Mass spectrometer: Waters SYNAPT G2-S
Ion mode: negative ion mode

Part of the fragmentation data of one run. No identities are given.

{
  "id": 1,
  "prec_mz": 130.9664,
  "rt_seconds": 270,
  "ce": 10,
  "x": [50.1945],
  "intensity": [1000]
}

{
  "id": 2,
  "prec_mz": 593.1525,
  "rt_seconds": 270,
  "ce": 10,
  "x": [70.1026, 97.9448, 135.0440, 212.0504, 229.0489, 235.2108, 239.0330, 255.0252, 284.0335, 285.0377, 285.0484, 286.0352, 286.0454, 286.1873, 337.3322, 345.7638, 365.8950, 366.3320, 383.7505, 440.3304, 443.6761, 445.8075, 473.7432, 477.4735, 478.7004, 520.8130, 578.7519, 593.1520],
  "intensity": [22, 29, 18, 17, 38, 33, 23, 79, 157, 198, 161, 27, 75, 43, 101, 21, 30, 37, 28, 17, 21, 32, 28, 29, 49, 35, 20, 1000]
}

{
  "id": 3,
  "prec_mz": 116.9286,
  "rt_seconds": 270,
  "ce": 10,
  "x": [116.9266],
  "intensity": [1000]
}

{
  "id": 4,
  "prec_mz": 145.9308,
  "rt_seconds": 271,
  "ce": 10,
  "x": [77.0464],
  "intensity": [1000]
}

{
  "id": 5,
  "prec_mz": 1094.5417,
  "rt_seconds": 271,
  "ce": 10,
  "x": [576.6147, 591.0100, 602.1799, 618.4663, 737.7064, 746.2799, 803.6630, 833.1136, 886.4738, 886.5374, 888.8847, 903.9896, 985.5721, 1028.3722, 1047.2045, 1048.5350, 1048.5654, 1049.4646, 1049.5477, 1050.5365, 1051.5283, 1051.5469, 1094.5316, 1094.5505],
  "intensity": [59, 79, 46, 52, 85, 100, 33, 170, 52, 42, 68, 57, 214, 31, 65, 583, 76, 57, 279, 46, 59, 83, 418, 1000]
}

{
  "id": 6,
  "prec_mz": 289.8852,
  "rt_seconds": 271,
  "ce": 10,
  "x": [116.9283, 158.0502, 162.9551, 200.9852, 226.8723, 273.8715],
  "intensity": [180, 324, 333, 1000, 504, 189]
}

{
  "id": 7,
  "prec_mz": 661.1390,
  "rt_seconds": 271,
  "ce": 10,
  "x": [284.0297, 322.8141, 327.0600, 593.1743, 595.6869, 661.1480],
  "intensity": [868, 264, 755, 1000, 302, 679]
}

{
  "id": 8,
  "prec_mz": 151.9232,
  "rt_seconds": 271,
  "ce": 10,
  "x": [75.4071],
  "intensity": [1000]
}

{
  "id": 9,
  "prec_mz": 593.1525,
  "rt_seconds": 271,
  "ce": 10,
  "x": [165.0181, 169.0642, 227.0377, 233.2498, 284.0429, 285.0407, 286.0413, 336.0031, 401.1317, 447.0910, 475.4662, 478.7441, 480.1250, 554.2081, 556.5592, 591.2001, 593.1496],
  "intensity": [42, 37, 58, 18, 54, 448, 40, 17, 38, 25, 61, 15, 23, 34, 33, 21, 1000]
}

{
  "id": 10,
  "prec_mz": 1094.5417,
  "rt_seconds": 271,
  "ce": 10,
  "x": [182.7829, 202.8514, 506.2489, 580.1091, 592.3810, 593.3777, 732.6711, 737.4506, 784.1196, 849.4686, 886.4533, 917.5338, 960.5988, 968.3865, 995.9742, 1048.5349, 1048.5948, 1048.6117, 1049.5300, 1049.5460, 1049.5894, 1050.5546, 1051.3347, 1051.5288, 1051.8629, 1070.8816, 1074.0679, 1094.5342],
  "intensity": [37, 70, 37, 83, 37, 33, 45, 43, 37, 97, 51, 37, 51, 43, 68, 802, 114, 58, 146, 137, 147, 100, 49, 60, 25, 62, 73, 1000]
}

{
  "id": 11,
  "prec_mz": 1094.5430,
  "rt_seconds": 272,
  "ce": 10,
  "x": [69.0128, 259.9335, 339.9414, 371.0975, 414.0634, 551.8431, 581.9351, 609.7016, 689.2758, 689.7283, 726.9207, 743.0894, 806.3421, 841.7270, 848.0237, 886.4979, 892.2029, 916.4855, 929.9086, 952.8023, 966.7385, 1048.5303, 1048.5706, 1049.5370, 1049.5819, 1050.5381, 1092.3577, 1094.5371],
  "intensity": [104, 156, 91, 116, 161, 175, 87, 252, 88, 123, 104, 85, 153, 87, 170, 91, 159, 142, 87, 121, 212, 984, 254, 955, 101, 307, 88, 1000]
}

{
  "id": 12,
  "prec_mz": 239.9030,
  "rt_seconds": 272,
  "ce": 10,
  "x": [131.9697, 132.9093, 143.1463, 144.9094, 149.9150, 150.9149, 174.9591, 194.9072],
  "intensity": [301, 146, 155, 243, 281, 301, 922, 1000]
}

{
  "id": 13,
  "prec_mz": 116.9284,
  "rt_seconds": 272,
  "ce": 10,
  "x": [99.9234, 116.9257],
  "intensity": [472, 1000]
}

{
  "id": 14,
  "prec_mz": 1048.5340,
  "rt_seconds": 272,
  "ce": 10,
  "x": [55.9921, 547.7587, 592.3806, 594.3949, 637.8563, 866.0425, 886.4756, 886.5154, 890.4292, 897.5956, 916.4936, 957.6728, 1046.4828, 1048.5345],
  "intensity": [33, 49, 42, 52, 73, 45, 23, 25, 51, 73, 202, 36, 28, 1000]
}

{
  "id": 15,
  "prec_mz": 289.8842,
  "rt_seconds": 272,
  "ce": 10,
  "x": [117.9366, 174.9545, 227.8564, 243.8735],
  "intensity": [455, 1000, 879, 1000]
}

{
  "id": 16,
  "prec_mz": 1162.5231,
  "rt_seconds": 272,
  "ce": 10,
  "x": [62.0215, 916.4326, 935.1660, 1025.2483, 1048.5231, 1049.5211, 1050.5275, 1070.5143, 1071.5133, 1073.7565, 1108.4185, 1116.5117, 1116.5542, 1117.5382, 1117.5598, 1117.6750, 1117.9171, 1118.5486, 1130.7056, 1162.5109, 1162.5333],
  "intensity": [73, 48, 175, 95, 247, 197, 51, 48, 51, 73, 89, 111, 144, 51, 52, 70, 79, 63, 368, 300, 1000]
}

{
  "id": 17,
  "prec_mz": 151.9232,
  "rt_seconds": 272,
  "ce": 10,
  "x": [61.6992],
  "intensity": [1000]
}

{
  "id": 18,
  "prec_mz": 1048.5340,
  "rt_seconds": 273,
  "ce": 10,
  "x": [125.0223, 592.3832, 593.3874, 593.4005, 633.1219, 635.8421, 666.4282, 688.4025, 702.7732, 725.3647, 754.4379, 755.4387, 844.1080, 886.4814, 886.4960, 895.8386, 903.5823, 904.9363, 916.5040, 917.4947, 994.7881, 1003.9753, 1048.5365],
  "intensity": [42, 25, 29, 28, 68, 32, 17, 20, 18, 23, 46, 23, 82, 45, 67, 33, 42, 26, 23, 39, 90, 21, 1000]
}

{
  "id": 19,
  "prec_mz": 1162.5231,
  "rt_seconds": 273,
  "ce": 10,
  "x": [114.9317, 200.8661, 294.3224, 406.2823, 845.2332, 872.0093, 886.4802, 908.5282, 949.2164, 1034.1700, 1048.5198, 1049.5211, 1049.5427, 1070.8090, 1072.5999, 1073.9215, 1079.2531, 1094.4211, 1116.5171, 1117.5206, 1117.5635, 1118.5071, 1157.7816, 1162.5208],
  "intensity": [77, 75, 90, 31, 167, 31, 40, 57, 209, 33, 150, 57, 33, 42, 48, 33, 159, 48, 152, 242, 46, 33, 46, 1000]
}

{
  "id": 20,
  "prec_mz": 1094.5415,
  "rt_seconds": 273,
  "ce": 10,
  "x": [77.9587, 177.1765, 185.7927, 257.3020, 346.8485, 390.1860, 485.3521, 592.4185, 596.7510, 798.8433, 828.2376, 834.2098, 845.1678, 856.0951, 886.4761, 887.5219, 897.3965, 900.1031, 916.9518, 919.0812, 1048.5386, 1049.5404, 1050.5435, 1050.5796, 1050.6222, 1051.5464, 1061.9987, 1094.5414],
  "intensity": [22, 19, 24, 26, 19, 20, 18, 23, 21, 18, 22, 18, 20, 31, 18, 18, 19, 33, 24, 19, 1000, 587, 242, 39, 18, 34, 41, 499]
}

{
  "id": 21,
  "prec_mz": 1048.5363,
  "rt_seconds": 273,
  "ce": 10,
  "x": [440.2126, 637.8834, 741.2507, 754.6479, 815.6776, 827.1777, 887.4900, 916.4879, 965.3203, 973.2749, 1025.6927, 1048.5372],
  "intensity": [77, 57, 82, 34, 32, 57, 36, 170, 179, 73, 52, 1000]
}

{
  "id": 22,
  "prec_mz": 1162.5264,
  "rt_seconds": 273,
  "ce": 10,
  "x": [129.9238, 612.6580, 641.2235, 644.2230, 736.4295, 740.1192, 780.2739, 806.7858, 827.9810, 916.4810, 981.7186, 1015.3212, 1048.5383, 1049.5660, 1050.5408, 1070.5040, 1070.5602, 1072.3059, 1093.5370, 1094.5425, 1114.3652, 1116.4972, 1116.5425, 1117.5063, 1117.5610, 1118.5275, 1154.9139, 1162.5232],
  "intensity": [36, 39, 56, 41, 63, 174, 34, 41, 39, 39, 258, 176, 80, 43, 92, 84, 113, 111, 80, 36, 123, 333, 36, 109, 71, 80, 46, 1000]
}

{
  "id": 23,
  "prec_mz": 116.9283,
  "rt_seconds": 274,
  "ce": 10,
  "x": [99.9278],
  "intensity": [1000]
}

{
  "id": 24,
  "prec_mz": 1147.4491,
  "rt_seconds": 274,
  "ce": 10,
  "x": [148.0125, 467.3436, 488.9956, 505.2822, 532.4602, 834.7711, 958.5890, 960.1046, 1093.2596, 1101.4248, 1101.4387, 1101.5150, 1102.4482, 1102.4882, 1102.6708, 1103.4537, 1147.4535],
  "intensity": [304, 881, 780, 830, 661, 390, 661, 271, 356, 266, 741, 305, 1000, 508, 627, 780, 661]
}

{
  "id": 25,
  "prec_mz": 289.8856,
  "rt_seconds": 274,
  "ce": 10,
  "x": [152.9164, 208.8663, 244.8778, 271.8088],
  "intensity": [532, 1000, 851, 702]
}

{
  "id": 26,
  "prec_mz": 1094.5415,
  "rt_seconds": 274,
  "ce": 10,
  "x": [586.4632, 592.3782, 604.6960, 656.2803, 754.4457, 756.4320, 777.3041, 825.6670, 876.7960, 887.5024, 916.4750, 916.4921, 935.5024, 967.7208, 1018.2640, 1039.8788, 1048.5397, 1049.5380, 1049.5690, 1049.5869, 1050.5305, 1050.5563, 1050.5873, 1051.5475, 1051.5712, 1061.6085, 1092.4001, 1094.5425],
  "intensity": [39, 80, 39, 48, 53, 32, 37, 67, 56, 36, 84, 54, 43, 117, 40, 36, 822, 392, 134, 110, 77, 37, 37, 67, 64, 33, 54, 1000]
}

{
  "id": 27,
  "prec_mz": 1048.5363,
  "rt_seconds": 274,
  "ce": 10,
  "x": [592.3809, 610.3466, 694.3804, 786.5947, 886.4735, 985.4824, 1002.9690, 1048.5421],
  "intensity": [122, 42, 81, 47, 73, 73, 138, 1000]
}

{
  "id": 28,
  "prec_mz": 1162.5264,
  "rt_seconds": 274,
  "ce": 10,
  "x": [673.6760, 858.0159, 912.8979, 1027.0328, 1048.5215, 1070.5812, 1116.5182, 1116.5439, 1117.5188, 1117.5490, 1118.5358, 1162.5255],
  "intensity": [460, 135, 373, 357, 286, 167, 373, 182, 1000, 484, 246, 135]
}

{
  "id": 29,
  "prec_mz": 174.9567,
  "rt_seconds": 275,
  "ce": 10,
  "x": [86.9763],
  "intensity": [1000]
}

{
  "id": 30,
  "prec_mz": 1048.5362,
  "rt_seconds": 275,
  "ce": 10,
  "x": [380.7489, 776.4807, 816.4407, 844.6669, 1046.0544, 1048.5206],
  "intensity": [263, 281, 526, 333, 491, 1000]
}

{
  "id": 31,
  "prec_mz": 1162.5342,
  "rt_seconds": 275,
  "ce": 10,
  "x": [116.9260, 313.9303, 658.8878, 848.1130, 886.0052, 987.4571, 992.9250, 1048.5242, 1116.5156, 1116.5530, 1117.5170, 1147.4529, 1162.5277, 1162.5497],
  "intensity": [488, 1000, 583, 357, 262, 643, 869, 393, 524, 179, 464, 214, 786, 417]
}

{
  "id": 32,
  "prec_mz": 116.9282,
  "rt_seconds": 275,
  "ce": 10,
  "x": [99.9256],
  "intensity": [1000]
}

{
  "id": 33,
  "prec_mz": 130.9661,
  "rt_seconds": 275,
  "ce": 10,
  "x": [73.9272],
  "intensity": [1000]
}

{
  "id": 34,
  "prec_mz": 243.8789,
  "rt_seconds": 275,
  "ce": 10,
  "x": [116.9254, 203.0819, 205.8577, 227.8660, 243.8800],
  "intensity": [782, 595, 541, 1000, 595]
}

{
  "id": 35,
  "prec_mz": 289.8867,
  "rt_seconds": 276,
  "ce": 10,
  "x": [187.0346, 201.8962, 225.8699, 227.8841, 228.8848, 289.8900],
  "intensity": [1000, 911, 911, 400, 1000, 578]
}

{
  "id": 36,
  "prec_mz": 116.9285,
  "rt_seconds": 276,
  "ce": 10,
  "x": [83.9305, 99.9269, 116.9259],
  "intensity": [421, 355, 1000]
}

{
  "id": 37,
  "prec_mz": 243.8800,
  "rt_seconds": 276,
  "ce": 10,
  "x": [116.0502, 131.9684, 147.8930, 208.8662, 226.8804],
  "intensity": [745, 383, 724, 809, 1000]
}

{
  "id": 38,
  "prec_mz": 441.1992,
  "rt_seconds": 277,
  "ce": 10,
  "x": [114.0290, 149.9079, 245.8028, 263.1505, 263.1603, 264.8358, 279.1450, 329.0466, 329.8764, 358.8405, 395.1919, 395.2048, 396.1936, 399.0452],
  "intensity": [128, 96, 135, 252, 103, 225, 96, 193, 180, 193, 1000, 417, 148, 96]
}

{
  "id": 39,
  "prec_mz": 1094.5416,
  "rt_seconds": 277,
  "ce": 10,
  "x": [672.8340, 714.7034, 825.6558, 857.2345, 985.1819, 999.7849, 1047.2781, 1048.5479, 1049.5392, 1049.5947, 1094.5428],
  "intensity": [474, 158, 421, 232, 653, 453, 242, 242, 147, 474, 1000]
}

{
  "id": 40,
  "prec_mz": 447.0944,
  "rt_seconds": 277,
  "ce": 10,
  "x": [98.0259, 130.9674, 186.9951, 192.9320, 199.8481, 227.0366, 229.0498, 246.0206, 255.0261, 256.0322, 283.8093, 284.0325, 310.8378, 310.9015, 320.7646, 398.8871, 401.8345, 447.0925],
  "intensity": [307, 223, 139, 343, 301, 1000, 133, 90, 675, 277, 114, 284, 181, 84, 90, 145, 181, 992]
}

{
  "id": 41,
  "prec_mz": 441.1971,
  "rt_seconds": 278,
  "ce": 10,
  "x": [174.9545, 176.9223, 193.0889, 263.1582, 289.8835, 307.8473, 369.3056, 393.1014, 395.1938, 395.2061, 396.1936, 397.8620, 426.8853],
  "intensity": [111, 436, 391, 569, 465, 421, 222, 155, 1000, 492, 318, 126, 236]
}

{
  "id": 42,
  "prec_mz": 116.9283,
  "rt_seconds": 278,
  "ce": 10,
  "x": [99.9277, 116.9291],
  "intensity": [812, 1000]
}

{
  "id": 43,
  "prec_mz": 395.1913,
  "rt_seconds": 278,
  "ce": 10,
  "x": [216.9025, 222.8645, 395.1891],
  "intensity": [469, 594, 1000]
}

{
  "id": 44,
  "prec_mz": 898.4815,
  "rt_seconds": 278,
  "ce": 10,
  "x": [284.8849, 561.6462, 627.3925, 721.5143, 736.4194, 736.4355, 737.4517, 841.4405, 874.5876, 876.6794, 898.4766],
  "intensity": [164, 365, 289, 221, 638, 603, 587, 452, 577, 250, 1000]
}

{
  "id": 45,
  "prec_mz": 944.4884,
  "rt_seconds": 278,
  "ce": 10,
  "x": [589.2137, 736.4245, 736.9927, 889.7311, 898.4747, 898.4928, 898.5234, 898.5995, 899.4985, 944.4758, 944.4887],
  "intensity": [320, 269, 182, 225, 1000, 859, 167, 109, 785, 265, 710]
}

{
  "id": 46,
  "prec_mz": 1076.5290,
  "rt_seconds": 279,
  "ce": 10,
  "x": [235.2070, 346.4112, 367.3807, 381.4009, 422.5019, 525.3475, 574.3759, 600.2542, 706.8969, 709.0773, 745.1635, 783.1643, 808.8834, 868.4706, 870.5162, 873.9310, 898.4887, 899.4979, 907.7297, 934.4645, 1030.5253, 1030.5668, 1031.5349, 1031.5809, 1032.5205, 1032.5499, 1033.5249, 1076.5262],
  "intensity": [50, 66, 45, 55, 51, 85, 59, 39, 44, 42, 70, 35, 56, 76, 42, 37, 34, 38, 52, 45, 772, 38, 310, 63, 149, 65, 37, 1000]
}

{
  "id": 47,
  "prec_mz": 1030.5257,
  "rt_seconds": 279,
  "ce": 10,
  "x": [285.8529, 574.3728, 574.3901, 599.5895, 685.0668, 780.3653, 782.3159, 817.6048, 868.4849, 868.5121, 869.5226, 879.5624, 898.4675, 939.6165, 1030.5232],
  "intensity": [19, 41, 32, 65, 21, 19, 18, 39, 40, 68, 28, 46, 35, 27, 1000]
}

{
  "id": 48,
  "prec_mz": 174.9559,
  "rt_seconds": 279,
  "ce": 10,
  "x": [174.9594],
  "intensity": [1000]
}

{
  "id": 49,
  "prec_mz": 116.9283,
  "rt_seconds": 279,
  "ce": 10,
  "x": [99.9261],
  "intensity": [1000]
}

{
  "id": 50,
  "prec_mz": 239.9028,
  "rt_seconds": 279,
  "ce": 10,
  "x": [130.9662, 131.9072, 131.9691, 134.0327, 149.9060, 150.9070, 150.9132, 174.9610, 194.8975, 194.9035, 195.9083, 197.9090, 207.8595, 222.8476],
  "intensity": [273, 242, 258, 288, 318, 288, 1000, 621, 419, 310, 258, 349, 409, 288]
}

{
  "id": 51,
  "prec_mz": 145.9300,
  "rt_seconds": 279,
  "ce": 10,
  "x": [122.1943],
  "intensity": [1000]
}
